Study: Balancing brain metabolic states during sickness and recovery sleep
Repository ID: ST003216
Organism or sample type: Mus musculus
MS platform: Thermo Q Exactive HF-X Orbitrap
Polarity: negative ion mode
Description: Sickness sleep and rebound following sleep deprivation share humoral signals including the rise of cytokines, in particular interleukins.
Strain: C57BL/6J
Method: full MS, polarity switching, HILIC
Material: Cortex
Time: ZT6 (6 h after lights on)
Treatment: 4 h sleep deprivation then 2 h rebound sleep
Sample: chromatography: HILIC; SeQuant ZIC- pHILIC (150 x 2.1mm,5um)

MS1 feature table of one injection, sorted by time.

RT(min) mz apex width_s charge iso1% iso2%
7.17 377.1419 3.1e5 32 - - -
7.19 333.0954 6.2e5 9 1 10 -
7.19 152.9956 5.0e5 6 - - -
7.19 154.9472 2.7e5 37 - - -
7.22 135.0297 3.6e6 5 - - -
7.22 151.0610 1.4e6 9 - - -
7.22 165.0405 9.5e5 70 - - -
7.24 101.0606 4.1e6 11 - - -
7.24 219.1753 3.5e6 21 - - -
7.24 87.0451 3.3e6 28 - - -
7.24 147.0297 2.9e6 17 - - -
7.24 129.0920 2.4e6 18 - - -
7.24 172.9577 1.4e6 10 - - -
7.24 287.0519 1.2e6 9 1 9 -
7.24 111.0198 8.9e5 9 - - -
7.24 96.9773 7.0e5 24 - - -
7.24 114.0558 5.0e5 3 - - -
7.26 115.0399 8.9e5 14 - - -
7.28 143.1075 3.3e6 9 - - -
7.28 156.9459 4.5e5 49 - - -
7.30 95.9800 1.1e6 19 - - -
7.32 121.0293 4.4e6 7 - - -
7.32 93.0345 4.0e6 26 - - -
7.32 138.0195 3.6e6 14 - - -
7.32 114.0559 3.5e6 6 1 6 -
7.32 174.9565 1.9e6 46 - - -
7.32 102.0559 7.7e5 17 - - -
7.32 316.9805 4.2e5 11 1 11 -
7.32 239.0034 4.0e5 10 - - -
7.32 327.0566 3.1e5 11 - - -
7.34 219.1752 3.6e6 5 - - -
7.34 139.9844 1.4e6 11 - - -
7.34 93.0012 8.5e5 61 - - -
7.36 120.0697 3.3e6 5 - - -
7.36 111.0086 1.2e6 16 - - -
7.36 123.0215 4.2e5 52 - - -
7.37 93.0345 4.0e6 25 - - -
7.37 85.0294 9.6e5 41 - - -
7.37 94.9900 6.6e5 11 - - -
7.39 138.0195 3.6e6 10 - - -
7.39 120.0697 3.4e6 9 - - -
7.39 165.0192 1.3e6 9 - - -
7.39 76.9700 8.9e5 10 - - -
7.39 115.0399 8.4e5 24 - - -
7.41 101.0607 4.1e6 11 - - -
7.41 129.0919 2.4e6 24 - - -
7.43 211.0012 2.2e6 10 1 5 -
7.43 165.0404 1.9e6 19 - - -
7.45 172.9577 1.5e6 21 - - -
7.45 76.9700 8.1e5 8 - - -
7.47 73.0294 2.0e6 36 - - -
7.47 89.0243 1.4e6 47 - - -
7.47 99.0086 5.3e5 20 - - -
7.51 147.0297 3.8e6 14 - - -
7.54 174.9566 2.4e6 14 - - -
7.54 197.0219 1.4e6 9 1 6 -
7.54 111.0086 1.4e6 15 - - -
7.54 391.5712 2.7e5 9 2 41 -
7.56 167.0209 2.1e6 10 1 7 -
7.56 185.0124 8.1e5 11 - - -
7.56 102.0559 7.3e5 14 - - -
7.56 784.1509 2.9e5 9 1 24 -
7.58 107.0362 9.9e5 5 - - -
7.58 194.9057 7.6e5 17 - - -
7.58 132.0565 3.8e5 12 - - -
7.62 138.0195 3.5e6 8 - - -
7.62 282.0842 1.5e6 10 1 10 -
7.62 283.0297 3.1e5 12 - - -
7.64 96.9695 3.4e6 18 - - -
7.64 84.0090 1.2e6 11 - - -
7.64 95.9801 1.0e6 12 - - -
7.64 361.0070 6.7e5 14 - - -
7.64 156.9459 6.3e5 21 - - -
7.64 78.9590 5.7e5 33 - - -
7.66 182.0731 3.9e6 5 - - -
7.66 226.9963 1.7e6 9 - - -
7.66 228.9933 5.5e5 9 - - -
7.66 215.0327 4.6e5 9 - - -
7.66 121.0518 3.1e5 12 - - -
7.66 208.9857 3.0e5 12 - - -
7.66 367.1050 2.9e5 7 - - -
7.68 73.0294 2.0e6 37 - - -
7.69 101.0243 1.6e6 60 - - -
7.69 84.0090 1.4e6 7 - - -
7.69 76.9700 8.8e5 28 - - -
7.69 99.0087 6.3e5 8 - - -
7.69 71.0138 5.6e5 11 - - -
7.69 160.0978 3.5e5 11 - - -
7.71 143.1076 3.3e6 11 - - -
7.71 96.9695 2.5e6 18 - - -
7.71 222.0982 2.2e6 11 1 9 -
7.71 171.1389 1.8e6 222 - - -
7.71 246.0464 1.4e6 9 1 20 -
7.71 165.0404 1.2e6 7 - - -
7.71 341.1716 5.1e5 8 - - -
7.71 343.1782 4.3e5 8 1 15 -
7.73 166.9935 1.2e6 32 - - -
7.73 85.0294 1.0e6 8 - - -
7.73 189.0904 7.7e5 9 - - -
7.73 351.1988 7.6e5 8 1 7 -
7.73 437.0699 2.9e5 9 - - -
7.75 121.0294 4.3e6 10 - - -
7.75 174.9565 2.6e6 9 - - -
7.75 173.0090 1.1e6 35 - - -
7.75 159.0773 1.1e6 8 1 5 -
7.75 142.9984 1.0e6 16 1 7 -
7.75 401.1814 9.8e5 10 1 8 23
7.75 393.1610 6.0e5 10 1 12 39
7.75 78.9590 5.7e5 14 - - -
7.75 254.0152 5.7e5 26 - - -
7.75 364.0590 2.7e5 8 - - -
7.75 264.1603 2.6e5 393 - - -
7.77 219.1753 3.6e6 38 - - -
7.77 156.9459 7.5e5 9 - - -
7.77 391.1543 7.0e5 10 1 17 34
7.79 93.0345 4.0e6 21 - - -
7.79 95.9801 9.4e5 10 - - -
7.79 212.0756 4.0e5 12 - - -
7.85 101.0607 4.1e6 17 - - -
7.85 87.0450 3.1e6 16 - - -
7.85 84.0090 1.3e6 16 - - -
7.85 165.0404 1.3e6 10 - - -
7.86 143.1076 3.3e6 6 - - -
7.86 156.9459 7.9e5 6 - - -
7.86 157.0365 6.0e5 6 - - -
7.88 174.9565 2.7e6 6 - - -
7.88 195.0508 1.7e6 11 1 8 -
7.90 199.0012 2.7e5 10 - - -
7.92 138.0195 3.6e6 17 - - -
7.92 175.0246 1.2e6 9 - - -
7.92 85.0294 1.0e6 11 - - -
7.94 116.9284 1.5e6 5 - - -
7.94 172.9578 1.2e6 18 - - -
7.94 107.0362 9.7e5 6 - - -
7.94 95.9800 8.8e5 6 - - -
7.94 194.9057 6.1e5 12 - - -
7.94 132.0565 2.9e5 7 - - -
7.96 173.0929 6.6e5 5 - - -
7.98 174.9565 2.9e6 5 - - -
7.98 111.0086 1.9e6 24 - - -
7.98 363.0227 3.7e5 9 - - -
8.00 209.0302 2.0e6 45 - - -
8.00 89.0243 1.2e6 9 - - -
8.00 96.9773 5.9e5 75 - - -
8.00 94.9901 5.4e5 14 - - -
8.01 156.9459 9.2e5 9 - - -
8.01 173.0930 8.4e5 7 1 9 -
8.03 138.0196 3.7e6 11 - - -
8.03 174.9566 2.9e6 9 - - -
8.03 130.0225 5.1e5 99 - - -
8.03 348.0869 3.4e5 11 1 12 -
8.05 121.0294 4.1e6 23 - - -
8.05 129.0920 2.4e6 7 - - -
8.05 96.9695 2.1e6 9 - - -
8.07 87.0087 4.4e6 14 - - -
8.07 165.0404 2.2e6 12 - - -
8.07 490.0497 2.9e5 11 - - -
8.09 500.1259 6.2e5 10 1 18 -
8.09 617.2052 3.9e5 7 1 27 -
8.09 519.1865 3.2e5 11 1 22 -
8.09 170.0458 2.9e5 12 - - -
8.09 518.1363 2.7e5 10 - - -
8.11 290.0881 8.3e5 11 1 12 -
8.11 320.0920 3.2e5 10 - - -
8.15 143.1076 3.2e6 11 - - -
8.15 165.0405 2.5e6 10 1 5 -
8.15 383.0466 1.1e6 33 - - -
8.15 85.0294 1.1e6 51 1 6 -
8.15 401.0571 8.1e5 26 1 14 -
8.15 76.9700 8.0e5 12 - - -
8.15 78.9590 5.9e5 17 - - -
8.15 83.0138 3.5e5 62 - - -
8.17 174.9567 3.0e6 5 - - -
8.17 111.0087 2.1e6 12 - - -
8.17 84.0091 1.3e6 8 - - -
8.17 89.0244 1.2e6 7 - - -
8.17 99.0087 8.0e5 17 - - -
8.18 156.9460 1.0e6 9 - - -
8.18 190.0356 6.2e5 47 - - -
8.18 94.9902 4.6e5 14 - - -
8.20 115.0036 8.7e5 7 - - -
8.22 219.1753 3.5e6 19 - - -
8.22 174.9567 3.4e6 7 - - -
8.22 209.0301 2.1e6 18 1 7 -
8.22 105.9358 3.5e5 45 - - -
8.24 121.0294 4.3e6 9 - - -
8.24 93.0012 8.9e5 156 - - -
8.24 99.0087 7.5e5 5 - - -
8.24 175.0052 4.8e5 6 - - -
8.26 87.0450 3.2e6 9 - - -
8.26 112.9879 6.7e5 25 - - -
8.28 175.0431 1.0e6 4 - - -
8.28 234.9233 6.2e5 43 - - -
8.28 174.8987 5.7e5 81 - - -
8.28 102.0195 3.0e5 39 - - -
8.30 115.0035 3.9e6 6 - - -
8.30 84.0090 1.6e6 23 - - -
8.30 365.0359 7.5e5 13 - - -
8.30 124.0071 7.0e5 3 - - -
8.30 386.1126 6.7e5 9 - - -
8.30 106.0409 6.1e5 4 - - -
8.30 356.9756 5.4e5 12 - - -
8.30 288.1200 3.9e5 10 - - -
8.32 93.0344 3.9e6 26 - - -
8.32 373.0386 2.2e6 9 1 24 45
8.32 135.0298 1.9e6 10 - - -
8.32 156.9459 1.4e6 13 - - -
8.32 372.0307 4.9e5 9 - - -
8.32 234.9914 4.6e5 9 - - -
8.32 107.0362 3.4e5 8 - - -
8.32 350.9886 2.7e5 10 - - -
8.33 175.0196 2.7e6 4 1 8 -
8.33 421.0794 1.0e6 11 1 16 -
8.33 175.0303 1.0e6 8 - - -
8.33 99.0086 7.7e5 11 - - -
8.33 175.0172 6.9e5 4 - - -
8.33 172.9008 6.7e5 17 - - -
8.33 175.0184 6.2e5 8 - - -
8.33 278.9983 4.8e5 16 - - -
8.33 389.0125 3.9e5 8 - - -
8.33 201.0211 3.4e5 12 - - -
8.33 207.0145 2.9e5 12 - - -
8.35 87.0450 3.3e6 6 - - -
8.35 350.0489 1.1e6 13 - - -
8.35 253.0020 1.1e6 11 - - -
8.35 348.9328 9.9e5 9 1 12 104
8.35 437.0196 4.5e5 9 - - -
8.35 423.0951 3.5e5 11 - - -
8.35 174.3523 3.5e5 9 - - -
8.35 175.7008 3.2e5 8 - - -
8.35 86.0009 2.8e5 11 - - -
8.37 118.0508 3.6e6 4 1 5 -
8.37 199.1702 9.9e5 73 - - -
8.37 322.0211 7.4e5 6 - - -
8.37 393.0481 6.3e5 13 1 15 -
8.37 257.0066 4.5e5 10 - - -
8.37 207.1025 2.7e5 289 - - -
8.39 335.0951 1.6e6 8 1 11 11
8.39 126.0029 1.4e6 3 - - -
8.39 79.9572 7.8e5 6 - - -
8.39 321.0134 4.5e5 6 - - -
8.39 86.9746 3.3e5 21 - - -
8.39 304.9832 2.9e5 8 - - -
8.39 420.0830 2.8e5 10 - - -
8.41 358.0462 2.4e6 11 1 17 61
8.41 271.0038 2.2e6 6 - - -
8.41 123.0613 2.0e6 9 - - -
8.41 175.0051 1.9e6 6 1 7 -
8.41 96.9599 7.9e5 8 - - -
8.41 299.0534 6.5e5 10 - - -
8.41 368.0548 6.3e5 18 - - -
8.41 301.0426 6.2e5 12 1 23 -
8.41 88.0120 4.0e5 13 - - -
8.41 217.0034 3.2e5 19 - - -
8.41 286.9776 3.0e5 8 - - -
8.41 299.0314 2.6e5 7 - - -
8.43 101.0606 4.1e6 12 - - -
8.43 121.0294 4.0e6 8 - - -
8.43 118.0508 3.9e6 7 1 5 -
8.43 174.9566 2.4e6 17 - - -
8.43 175.0108 4.4e5 12 - - -
8.43 94.9901 3.4e5 7 - - -
8.43 127.0035 2.7e5 15 - - -
8.45 219.1752 3.4e6 21 - - -
8.45 129.0919 2.6e6 30 - - -
8.45 126.0113 1.3e6 4 1 16 -
8.45 134.0471 4.3e5 38 - - -
8.47 624.0662 1.1e6 12 - - -
8.47 76.9699 8.1e5 18 - - -
8.47 254.6977 4.9e5 7 - - -
8.48 115.0763 4.2e6 3 - - -
8.48 121.0294 4.0e6 10 - - -
8.48 78.9590 7.7e5 19 - - -
8.48 403.5552 3.8e5 8 - - -
8.48 362.0774 3.7e5 6 - - -
8.50 363.0739 1.2e6 8 1 15 -
8.50 749.0814 1.1e6 9 1 14 22
8.52 143.1075 3.4e6 20 - - -
8.52 250.0211 4.2e5 8 - - -
8.52 302.0350 2.8e5 12 - - -
8.54 499.0512 2.9e6 12 1 8 16
8.54 874.0963 7.9e5 12 1 34 31
8.54 81.9530 6.1e5 8 - - -
8.54 316.0340 3.2e5 13 - - -
8.54 374.0361 3.2e5 9 - - -
8.54 166.0509 3.1e5 45 - - -
8.54 80.9650 3.0e5 9 - - -
8.56 125.0042 2.3e6 12 - - -
8.56 106.9807 6.9e5 10 - - -
8.58 124.0099 4.3e6 11 1 17 105
8.58 96.9695 1.9e6 19 - - -
8.58 124.0034 1.7e6 9 - - -
8.60 138.0194 3.5e6 9 - - -
8.60 78.9589 2.7e6 10 - - -
8.60 111.9470 1.6e6 12 - - -
8.60 88.0402 1.1e6 3 - - -
8.60 506.1245 1.1e6 9 1 17 -
8.60 198.0252 8.4e5 7 1 18 -
8.60 124.4104 5.9e5 7 - - -
8.60 230.0194 5.0e5 8 - - -
8.60 250.0212 3.3e5 4 - - -
8.61 226.0484 4.2e6 10 1 6 -
8.61 143.1075 3.5e6 6 - - -
8.61 242.0797 1.7e6 10 1 8 -
8.61 152.9956 1.2e6 10 - - -
8.61 181.0269 1.2e6 9 - - -
8.61 631.1396 6.3e5 10 - - -
8.61 123.6059 5.2e5 7 - - -
8.61 428.1086 3.8e5 7 - - -
8.61 756.1548 3.4e5 12 - - -
8.61 94.9901 3.3e5 8 - - -
8.61 80.9651 3.2e5 12 - - -
8.63 125.0006 1.1e6 10 - - -
8.63 167.0112 4.2e5 9 - - -
8.63 254.0338 3.8e5 12 - - -
8.65 138.0194 3.7e6 3 - - -
8.65 96.9695 2.1e6 11 - - -
8.67 87.0450 3.5e6 32 - - -
8.67 87.0086 3.4e6 11 - - -
8.67 304.0705 3.1e6 12 1 8 -
8.67 129.0920 2.7e6 19 - - -
8.67 174.9564 2.1e6 4 - - -
8.67 73.0294 2.0e6 21 - - -
8.67 195.0508 1.8e6 12 1 10 -
8.67 89.0243 1.8e6 43 - - -
8.67 113.0243 1.6e6 25 - - -
8.67 80.9746 1.1e6 21 - - -
8.67 71.0137 1.0e6 31 - - -
8.67 116.9284 9.3e5 4 - - -
8.67 143.0348 4.0e5 30 - - -
8.67 379.0686 2.9e5 8 - - -
8.69 101.0606 4.3e6 13 - - -
8.69 387.1648 3.3e6 6 1 12 -
8.69 143.1075 3.1e6 3 - - -
8.69 471.0701 2.5e6 6 1 9 -
8.69 101.0243 1.4e6 48 - - -
8.69 366.1085 4.3e5 8 - - -
8.69 119.0348 4.0e5 16 - - -
8.69 169.0869 3.8e5 433 - - -
8.69 511.1608 3.1e5 4 - - -
8.69 277.0584 3.0e5 6 - - -
8.71 367.1049 1.8e6 8 1 14 -
8.71 179.0559 1.6e6 29 1 7 -
8.71 130.0725 3.8e5 6 - - -
8.71 346.0405 3.8e5 11 - - -
8.71 386.1461 3.4e5 4 - - -
8.73 310.1254 2.9e6 9 1 11 -
8.73 113.0243 1.4e6 7 - - -
8.73 84.0090 1.4e6 13 - - -
8.73 202.0720 1.2e6 10 1 12 -
8.73 125.0176 6.9e5 9 - - -
8.74 143.1076 3.0e6 9 - - -
8.74 78.9590 2.2e6 4 - - -
8.74 92.0474 9.9e5 9 - - -
8.76 131.0590 1.6e6 9 - - -
8.76 392.2010 1.4e6 8 1 16 -
8.76 89.0373 7.4e5 8 - - -
8.76 283.1135 6.8e5 11 - - -
8.76 96.0202 6.5e5 10 - - -
8.76 341.1498 6.3e5 10 - - -
8.76 477.1252 5.8e5 9 - - -
8.76 134.0471 5.7e5 6 - - -
8.76 654.3407 4.0e5 8 - - -
8.78 347.0529 2.7e6 9 - - -
8.78 86.5149 1.3e6 9 - - -
8.78 86.5157 1.1e6 9 - - -
8.78 608.1954 5.7e5 9 1 26 -
8.78 739.2651 3.1e5 8 - - -
8.80 693.1196 1.5e6 9 1 21 -
8.80 664.1186 4.3e5 10 1 23 -
8.82 130.0655 5.2e5 9 - - -
8.82 249.0549 4.9e5 9 - - -
8.82 424.0331 4.8e5 10 - - -
8.82 253.1305 4.0e5 10 - - -
8.82 331.5552 3.7e5 8 - - -
8.84 219.1753 3.1e6 7 - - -
8.84 89.0437 2.7e6 4 - - -
8.84 272.0887 1.2e6 3 - - -
8.84 242.0547 4.0e5 8 - - -
8.84 458.0483 3.7e5 7 - - -
8.86 147.0297 3.9e6 11 - - -
8.86 153.0359 4.8e5 6 - - -
8.86 145.0504 3.8e5 11 - - -
8.86 188.9625 2.8e5 6 - - -
8.87 101.0607 4.2e6 20 - - -
8.87 138.0195 3.6e6 30 - - -
8.87 129.0192 3.0e6 21 - - -
8.87 653.1402 1.7e6 7 1 23 -
8.87 793.1722 3.4e5 6 - - -
8.89 161.0454 3.7e6 6 - - -
8.89 146.0456 1.3e6 4 - - -
8.89 207.0145 3.1e5 31 - - -
8.89 215.1148 2.9e5 7 - - -
8.91 93.0344 4.0e6 4 1 6 -
8.91 87.0450 3.6e6 8 - - -
8.91 143.1077 3.3e6 20 - - -
8.91 431.0908 8.2e5 12 - - -
8.91 418.0689 8.2e5 7 - - -
8.91 151.0399 7.4e5 377 - - -
8.91 498.1034 3.5e5 6 - - -
